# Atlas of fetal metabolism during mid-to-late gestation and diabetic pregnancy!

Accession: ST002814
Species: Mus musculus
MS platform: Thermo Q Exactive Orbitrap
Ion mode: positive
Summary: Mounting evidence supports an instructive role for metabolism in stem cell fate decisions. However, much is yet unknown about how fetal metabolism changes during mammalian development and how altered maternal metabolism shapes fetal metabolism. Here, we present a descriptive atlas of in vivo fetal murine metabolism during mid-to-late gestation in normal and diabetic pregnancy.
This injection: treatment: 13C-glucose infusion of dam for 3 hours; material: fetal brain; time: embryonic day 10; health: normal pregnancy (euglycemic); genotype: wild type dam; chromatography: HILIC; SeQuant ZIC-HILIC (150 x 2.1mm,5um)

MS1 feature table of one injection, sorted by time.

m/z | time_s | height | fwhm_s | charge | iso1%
590.107 | 567 | 1.1e5 | 19 | 1 | 28
212.175 | 567 | 8.9e4 | 48 | - | -
428.077 | 567 | 5.2e4 | 19 | - | -
427.094 | 567 | 5.2e4 | 19 | - | -
589.103 | 567 | 4.3e4 | 19 | - | -
186.016 | 567 | 3.3e4 | 19 | - | -
150.058 | 567 | 2.9e4 | 74 | - | -
205.118 | 567 | 1.8e4 | 22 | - | -
117.070 | 567 | 1.7e4 | 149 | - | -
231.116 | 567 | 1.4e4 | 77 | - | -
206.102 | 567 | 1.3e4 | 29 | - | -
185.153 | 567 | 1.3e4 | 215 | - | -
201.112 | 567 | 1.2e4 | 96 | - | -
262.143 | 567 | 1.1e4 | 19 | - | -
212.105 | 570 | 1.3e5 | 35 | - | -
205.154 | 570 | 6.3e4 | 23 | - | -
212.137 | 570 | 6.2e4 | 42 | - | -
212.054 | 570 | 5.9e4 | 51 | - | -
212.179 | 570 | 5.5e4 | 16 | - | -
212.114 | 570 | 4.9e4 | 35 | - | -
710.505 | 570 | 3.9e4 | 36 | - | -
366.095 | 570 | 3.1e4 | 16 | - | -
621.818 | 570 | 2.7e4 | 62 | - | -
193.133 | 570 | 2.2e4 | 207 | - | -
823.899 | 570 | 2.0e4 | 26 | - | -
277.198 | 570 | 1.3e4 | 99 | - | -
150.076 | 570 | 1.3e4 | 58 | - | -
227.199 | 570 | 9.2e3 | 26 | - | -
212.086 | 573 | 1.9e5 | 115 | - | -
212.084 | 573 | 1.7e5 | 128 | - | -
212.062 | 573 | 1.5e5 | 77 | - | -
327.595 | 573 | 1.2e5 | 16 | 2 | 36
212.013 | 573 | 1.1e5 | 22 | - | -
621.317 | 573 | 1.1e5 | 29 | - | -
318.176 | 573 | 9.6e4 | 16 | - | -
605.977 | 573 | 9.6e4 | 26 | - | -
725.923 | 573 | 7.8e4 | 32 | 1 | 34
212.125 | 573 | 7.5e4 | 32 | - | -
621.192 | 573 | 7.0e4 | 52 | 2 | 72
212.081 | 573 | 6.7e4 | 128 | - | -
405.160 | 573 | 2.8e4 | 13 | - | -
190.049 | 573 | 2.8e4 | 569 | - | -
538.082 | 573 | 2.8e4 | 16 | - | -
827.920 | 573 | 2.4e4 | 55 | 3 | 165
828.420 | 573 | 2.4e4 | 65 | - | -
214.970 | 573 | 2.2e4 | 58 | - | -
246.133 | 573 | 2.1e4 | 314 | - | -
280.162 | 573 | 1.8e4 | 118 | - | -
649.019 | 573 | 1.8e4 | 26 | - | -
289.113 | 573 | 1.7e4 | 32 | - | -
426.990 | 573 | 1.4e4 | 29 | - | -
394.188 | 573 | 1.3e4 | 74 | - | -
218.138 | 573 | 1.3e4 | 190 | - | -
182.081 | 573 | 1.3e4 | 38 | - | -
139.111 | 573 | 1.1e4 | 32 | - | -
226.107 | 573 | 1.0e4 | 39 | - | -
225.122 | 573 | 9.9e3 | 19 | - | -
422.034 | 576 | 3.0e5 | 26 | 1 | 22
364.064 | 576 | 2.5e5 | 19 | 1 | 21
179.057 | 576 | 1.8e5 | 16 | 1 | 22
139.017 | 576 | 1.8e5 | 32 | - | -
627.946 | 576 | 1.7e5 | 29 | 1 | 31
513.018 | 576 | 1.4e5 | 22 | 1 | 18
546.997 | 576 | 1.3e5 | 22 | 1 | 30
710.075 | 576 | 1.2e5 | 32 | - | -
621.567 | 576 | 8.5e4 | 29 | - | -
710.219 | 576 | 7.8e4 | 26 | - | -
348.069 | 576 | 7.1e4 | 22 | - | -
159.040 | 576 | 6.5e4 | 16 | - | -
180.044 | 576 | 5.2e4 | 35 | - | -
383.216 | 576 | 4.9e4 | 330 | 1 | 27
313.174 | 576 | 4.8e4 | 380 | - | -
97.992 | 576 | 4.8e4 | 35 | - | -
532.979 | 576 | 3.7e4 | 19 | 1 | 41
168.068 | 576 | 3.0e4 | 189 | - | -
709.645 | 576 | 2.9e4 | 26 | - | -
291.117 | 576 | 2.7e4 | 16 | - | -
425.044 | 576 | 2.6e4 | 23 | - | -
136.056 | 576 | 1.9e4 | 13 | - | -
534.985 | 576 | 1.8e4 | 16 | - | -
567.968 | 576 | 1.5e4 | 22 | - | -
227.211 | 576 | 1.5e4 | 164 | - | -
97.028 | 576 | 1.4e4 | 13 | - | -
189.148 | 576 | 1.1e4 | 32 | - | -
191.127 | 576 | 1.1e4 | 45 | - | -
256.164 | 579 | 1.2e5 | 591 | - | -
212.058 | 579 | 1.0e5 | 36 | - | -
709.932 | 579 | 9.4e4 | 55 | - | -
710.361 | 579 | 7.4e4 | 26 | - | -
280.113 | 579 | 5.5e4 | 19 | - | -
508.041 | 579 | 4.3e4 | 19 | - | -
204.122 | 579 | 4.0e4 | 32 | - | -
576.014 | 579 | 3.9e4 | 19 | - | -
199.032 | 579 | 3.9e4 | 22 | - | -
258.662 | 579 | 3.7e4 | 29 | - | -
508.032 | 579 | 3.2e4 | 22 | - | -
589.007 | 579 | 3.0e4 | 19 | - | -
621.066 | 579 | 3.0e4 | 29 | - | -
192.159 | 579 | 2.7e4 | 26 | - | -
710.649 | 579 | 2.3e4 | 26 | - | -
173.091 | 579 | 2.2e4 | 132 | - | -
281.116 | 579 | 2.0e4 | 16 | - | -
145.097 | 579 | 1.9e4 | 61 | - | -
333.085 | 579 | 1.8e4 | 80 | - | -
643.924 | 579 | 1.7e4 | 29 | - | -
912.001 | 579 | 1.5e4 | 16 | - | -
362.118 | 579 | 1.5e4 | 13 | - | -
220.117 | 579 | 1.4e4 | 26 | - | -
174.127 | 579 | 1.1e4 | 114 | - | -
136.075 | 579 | 1.0e4 | 39 | - | -
242.641 | 583 | 1.7e5 | 19 | 2 | 28
212.128 | 583 | 1.4e5 | 104 | 1 | 7
278.062 | 583 | 9.8e4 | 19 | 1 | 27
621.442 | 583 | 9.8e4 | 29 | - | -
175.089 | 583 | 9.6e4 | 315 | - | -
709.790 | 583 | 7.2e4 | 39 | - | -
319.112 | 583 | 6.8e4 | 19 | - | -
261.036 | 583 | 6.6e4 | 26 | - | -
228.195 | 583 | 6.1e4 | 577 | - | -
586.974 | 583 | 4.1e4 | 26 | - | -
195.976 | 583 | 2.7e4 | 16 | - | -
225.015 | 583 | 2.6e4 | 16 | - | -
719.088 | 583 | 2.5e4 | 32 | - | -
212.148 | 583 | 2.1e4 | 125 | - | -
750.067 | 583 | 2.0e4 | 19 | - | -
508.129 | 583 | 1.9e4 | 22 | - | -
283.018 | 583 | 1.7e4 | 20 | - | -
606.980 | 583 | 1.5e4 | 22 | - | -
647.933 | 583 | 1.2e4 | 26 | - | -
282.220 | 583 | 1.2e4 | 55 | - | -
167.106 | 583 | 1.2e4 | 62 | - | -
153.091 | 583 | 1.1e4 | 42 | - | -
277.102 | 586 | 1.4e5 | 16 | - | -
262.050 | 586 | 1.3e5 | 79 | - | -
221.149 | 586 | 7.6e4 | 23 | - | -
744.080 | 586 | 7.2e4 | 23 | 1 | 30
551.950 | 586 | 4.1e4 | 32 | - | -
828.086 | 586 | 3.0e4 | 29 | - | -
372.543 | 586 | 2.2e4 | 16 | - | -
545.956 | 586 | 1.4e4 | 19 | - | -
229.154 | 586 | 1.3e4 | 87 | - | -
395.160 | 586 | 1.2e4 | 65 | - | -
137.065 | 586 | 1.0e4 | 32 | - | -
213.123 | 586 | 9.3e3 | 20 | - | -
131.118 | 589 | 2.4e5 | 26 | 1 | 11
529.985 | 589 | 9.6e4 | 16 | - | -
290.145 | 589 | 4.6e4 | 16 | - | -
386.230 | 589 | 3.2e4 | 23 | - | -
265.055 | 589 | 2.9e4 | 29 | - | -
380.190 | 589 | 2.9e4 | 568 | - | -
649.927 | 589 | 2.4e4 | 32 | - | -
423.181 | 589 | 2.1e4 | 128 | - | -
143.081 | 589 | 2.0e4 | 122 | - | -
288.977 | 589 | 1.8e4 | 68 | - | -
351.067 | 589 | 1.7e4 | 13 | - | -
212.341 | 589 | 1.5e4 | 26 | - | -
180.101 | 589 | 1.1e4 | 32 | - | -
747.905 | 592 | 2.4e4 | 35 | - | -
104.072 | 592 | 9.3e3 | 29 | - | -
122.081 | 595 | 2.5e5 | 39 | - | -
290.097 | 595 | 1.5e5 | 23 | 1 | 13
631.168 | 595 | 1.2e5 | 13 | - | -
162.112 | 595 | 1.1e5 | 42 | - | -
475.202 | 595 | 7.4e4 | 20 | 1 | 24
336.139 | 595 | 7.4e4 | 17 | - | -
488.162 | 595 | 5.5e4 | 17 | - | -
287.086 | 595 | 3.9e4 | 17 | - | -
516.184 | 595 | 3.8e4 | 17 | - | -
350.154 | 595 | 3.6e4 | 17 | - | -
612.179 | 595 | 2.3e4 | 17 | - | -
298.136 | 595 | 1.9e4 | 13 | - | -
160.133 | 595 | 1.8e4 | 115 | - | -
259.113 | 595 | 1.4e4 | 23 | - | -
322.123 | 595 | 1.3e4 | 13 | - | -
192.050 | 599 | 2.4e5 | 16 | 1 | 6
404.024 | 599 | 1.5e5 | 20 | 1 | 14
343.052 | 599 | 8.5e4 | 20 | - | -
142.948 | 599 | 7.1e4 | 26 | - | -
538.166 | 599 | 6.6e4 | 23 | - | -
262.138 | 599 | 5.4e4 | 23 | - | -
308.108 | 599 | 3.7e4 | 20 | - | -
240.924 | 599 | 3.3e4 | 26 | - | -
426.006 | 599 | 2.4e4 | 16 | - | -
332.052 | 599 | 2.1e4 | 50 | - | -
187.000 | 599 | 2.1e4 | 20 | - | -
206.055 | 599 | 1.6e4 | 43 | - | -
394.144 | 599 | 1.6e4 | 13 | - | -
164.008 | 599 | 1.4e4 | 17 | - | -
181.122 | 599 | 1.1e4 | 104 | - | -
158.922 | 599 | 9.9e3 | 13 | - | -
340.079 | 602 | 9.0e4 | 20 | - | -
366.149 | 602 | 7.9e4 | 16 | - | -
395.085 | 602 | 6.1e4 | 20 | - | -
342.201 | 602 | 3.1e4 | 105 | - | -
333.168 | 602 | 2.5e4 | 72 | - | -
156.056 | 602 | 2.4e4 | 61 | - | -
330.072 | 602 | 2.3e4 | 53 | - | -
156.026 | 602 | 2.0e4 | 23 | - | -
195.065 | 602 | 1.1e4 | 29 | - | -
262.906 | 602 | 1.1e4 | 13 | - | -
